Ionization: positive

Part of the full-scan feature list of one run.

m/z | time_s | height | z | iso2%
449.270 | 899 | 4.3e1 | - | -
614.544 | 899 | 2.5e1 | - | -
270.597 | 899 | 2.2e1 | - | -
504.450 | 899 | 1.7e1 | - | -
376.313 | 899 | 1.3e1 | - | -
512.508 | 899 | 2.9e1 | - | -
648.642 | 899 | 2.8e1 | - | -
576.551 | 899 | 2.8e1 | - | -
554.559 | 899 | 2.5e1 | - | -
286.907 | 899 | 2.2e1 | - | -
631.596 | 899 | 1.4e1 | - | -
336.323 | 900 | 4.7e1 | - | -
536.517 | 900 | 3.4e1 | - | -
263.238 | 900 | 2.7e1 | - | -
498.498 | 900 | 2.2e1 | - | -
583.593 | 900 | 1.5e1 | - | -
556.474 | 900 | 1.4e1 | - | -
354.338 | 900 | 5.7e1 | 1 | -
338.167 | 900 | 3.7e1 | - | -
594.584 | 900 | 3.2e1 | - | -
687.128 | 900 | 2.3e1 | - | -
399.387 | 900 | 2.3e1 | - | -
616.566 | 900 | 1.8e1 | - | -
530.468 | 900 | 1.8e1 | - | -
552.551 | 901 | 3.5e1 | - | -
538.529 | 901 | 3.0e1 | - | -
165.990 | 901 | 2.8e1 | - | -
637.656 | 901 | 2.2e1 | - | -
376.320 | 901 | 2.1e1 | - | -
507.470 | 901 | 1.4e1 | - | -
101.967 | 901 | 1.3e1 | - | -
540.198 | 901 | 5.3e1 | - | -
336.328 | 901 | 4.3e1 | - | -
223.992 | 901 | 4.0e1 | - | -
546.511 | 901 | 3.2e1 | - | -
1023.474 | 901 | 1.9e1 | - | -
567.565 | 901 | 1.9e1 | - | -
965.531 | 901 | 1.8e1 | - | -
591.572 | 901 | 1.6e1 | - | -
521.484 | 901 | 1.6e1 | - | -
455.420 | 901 | 1.5e1 | - | -
538.538 | 902 | 3.3e1 | - | -
588.542 | 902 | 3.2e1 | - | -
620.605 | 902 | 3.1e1 | - | -
113.965 | 902 | 2.0e1 | - | -
549.528 | 902 | 1.9e1 | - | -
692.696 | 902 | 1.7e1 | - | -
522.501 | 902 | 4.2e1 | - | -
639.123 | 902 | 3.6e1 | - | -
537.523 | 902 | 2.3e1 | - | -
658.631 | 902 | 1.9e1 | - | -
547.507 | 902 | 1.8e1 | - | -
967.558 | 903 | 2.5e1 | - | -
534.502 | 903 | 3.5e1 | - | -
594.594 | 903 | 3.3e1 | - | -
618.594 | 903 | 3.1e1 | - | -
579.576 | 903 | 2.2e1 | - | -
113.517 | 903 | 1.6e1 | - | -
730.551 | 903 | 1.3e1 | - | -
578.195 | 904 | 4.1e1 | - | -
562.533 | 904 | 4.0e1 | - | -
606.590 | 904 | 3.7e1 | - | -
604.581 | 904 | 3.5e1 | - | -
576.539 | 904 | 3.0e1 | - | -
632.613 | 904 | 2.4e1 | - | -
630.589 | 904 | 2.2e1 | - | -
578.562 | 905 | 4.2e1 | - | -
100.962 | 905 | 2.5e1 | - | -
156.991 | 905 | 2.4e1 | - | -
600.540 | 905 | 2.4e1 | - | -
186.977 | 905 | 5.4e1 | - | -
672.623 | 905 | 1.9e1 | - | -
290.613 | 905 | 1.9e1 | - | -
656.625 | 905 | 1.5e1 | - | -
582.597 | 906 | 2.9e1 | - | -
265.249 | 906 | 2.1e1 | - | -
241.888 | 906 | 2.0e1 | - | -
635.623 | 906 | 1.8e1 | - | -
1022.468 | 906 | 1.4e1 | - | -
271.597 | 906 | 1.4e1 | - | -
283.285 | 906 | 1.4e1 | - | -
142.990 | 906 | 4.0e1 | - | -
520.490 | 906 | 3.6e1 | - | -
608.619 | 906 | 3.1e1 | - | -
596.611 | 906 | 3.0e1 | - | -
568.580 | 906 | 3.0e1 | - | -
602.564 | 906 | 2.8e1 | - | -
551.529 | 906 | 2.0e1 | - | -
339.292 | 906 | 1.9e1 | - | -
619.604 | 906 | 1.7e1 | - | -
506.256 | 907 | 5.2e1 | - | -
144.986 | 907 | 4.9e1 | - | -
580.573 | 907 | 4.2e1 | - | -
675.665 | 907 | 1.2e1 | - | -
576.550 | 907 | 3.1e1 | - | -
291.273 | 907 | 3.1e1 | - | -
636.638 | 907 | 2.9e1 | - | -
595.604 | 907 | 2.1e1 | - | -
582.236 | 907 | 1.6e1 | - | -
102.510 | 907 | 1.5e1 | - | -
590.555 | 908 | 3.2e1 | 1 | -
117.963 | 908 | 3.1e1 | - | -
676.678 | 908 | 2.5e1 | - | -
539.547 | 908 | 2.4e1 | - | -
182.191 | 908 | 1.9e1 | - | -
523.500 | 908 | 1.9e1 | - | -
548.519 | 908 | 4.4e1 | - | -
641.133 | 908 | 3.0e1 | - | -
433.235 | 908 | 2.8e1 | - | -
662.651 | 908 | 2.8e1 | - | -
313.910 | 908 | 2.1e1 | - | -
239.231 | 908 | 1.2e1 | - | -
186.982 | 909 | 6.3e1 | - | -
182.964 | 909 | 6.1e1 | - | -
483.272 | 909 | 3.9e1 | - | -
101.010 | 909 | 3.9e1 | - | -
568.566 | 909 | 3.6e1 | - | -
100.958 | 909 | 2.9e1 | - | -
506.473 | 909 | 2.4e1 | - | -
631.602 | 909 | 2.1e1 | - | -
258.914 | 909 | 1.3e1 | - | -
538.538 | 909 | 4.8e1 | - | -
284.912 | 909 | 4.0e1 | - | -
620.619 | 909 | 3.7e1 | - | -
485.285 | 909 | 3.5e1 | - | -
453.788 | 909 | 3.2e1 | - | -
146.983 | 909 | 2.8e1 | - | -
606.600 | 910 | 4.0e1 | - | -
660.632 | 910 | 2.8e1 | 1 | -
537.516 | 910 | 2.7e1 | - | -
182.188 | 910 | 1.7e1 | - | -
965.524 | 910 | 1.6e1 | - | -
103.957 | 910 | 1.4e1 | - | -
113.972 | 910 | 1.3e1 | - | -
145.958 | 910 | 5.3e1 | - | -
554.571 | 910 | 3.9e1 | - | -
641.120 | 910 | 3.7e1 | - | -
580.218 | 910 | 2.4e1 | - | -
696.659 | 910 | 1.3e1 | - | -
634.624 | 911 | 3.4e1 | - | -
508.262 | 911 | 3.0e1 | - | -
589.538 | 911 | 1.8e1 | - | -
626.545 | 911 | 1.7e1 | - | -
659.630 | 911 | 1.4e1 | - | -
700.676 | 911 | 1.3e1 | - | -
124.966 | 911 | 1.3e1 | - | -
629.586 | 911 | 1.2e1 | - | -
182.967 | 911 | 6.1e1 | - | -
536.511 | 911 | 6.0e1 | - | -
271.098 | 911 | 3.0e1 | - | -
605.575 | 911 | 2.5e1 | - | -
381.209 | 911 | 1.8e1 | - | -
989.529 | 911 | 1.7e1 | - | -
513.528 | 911 | 1.3e1 | - | -
534.503 | 912 | 4.1e1 | - | -
449.264 | 912 | 3.5e1 | - | -
540.203 | 912 | 2.9e1 | - | -
630.585 | 912 | 2.4e1 | - | -
600.389 | 912 | 1.6e1 | - | -
633.420 | 912 | 1.4e1 | - | -
524.520 | 912 | 4.9e1 | - | -
110.018 | 912 | 3.2e1 | - | -
551.528 | 912 | 2.3e1 | - | -
621.602 | 912 | 2.1e1 | - | -
284.916 | 913 | 5.0e1 | - | -
562.537 | 913 | 4.5e1 | - | -
608.605 | 913 | 4.2e1 | - | -
520.485 | 913 | 3.6e1 | - | -
616.570 | 913 | 3.6e1 | - | -
453.780 | 913 | 3.5e1 | - | -
482.477 | 913 | 3.3e1 | - | -
480.450 | 913 | 2.7e1 | - | -
512.531 | 913 | 2.5e1 | - | -
658.614 | 913 | 2.1e1 | - | -
575.535 | 913 | 1.3e1 | - | -
591.254 | 913 | 6.1e1 | - | -
550.537 | 913 | 5.7e1 | - | -
245.881 | 913 | 4.9e1 | - | -
510.496 | 913 | 4.7e1 | - | -
142.989 | 913 | 4.3e1 | - | -
542.203 | 913 | 2.7e1 | - | -
137.970 | 913 | 1.9e1 | - | -
687.123 | 913 | 1.8e1 | - | -
578.568 | 914 | 4.5e1 | - | -
546.506 | 914 | 3.7e1 | 1 | -
618.593 | 914 | 3.6e1 | - | -
506.467 | 914 | 2.8e1 | - | -
244.889 | 914 | 2.1e1 | - | -
380.338 | 914 | 1.9e1 | - | -
136.025 | 914 | 1.3e1 | - | -
591.265 | 914 | 7.1e1 | - | -
100.012 | 914 | 6.9e1 | - | -
508.495 | 914 | 4.6e1 | - | -
165.990 | 914 | 4.5e1 | - | -
494.472 | 914 | 3.4e1 | - | -
602.563 | 914 | 2.6e1 | - | -
581.584 | 914 | 2.3e1 | - | -
682.146 | 914 | 1.8e1 | - | -
582.224 | 914 | 1.8e1 | - | -
472.487 | 914 | 1.3e1 | - | -
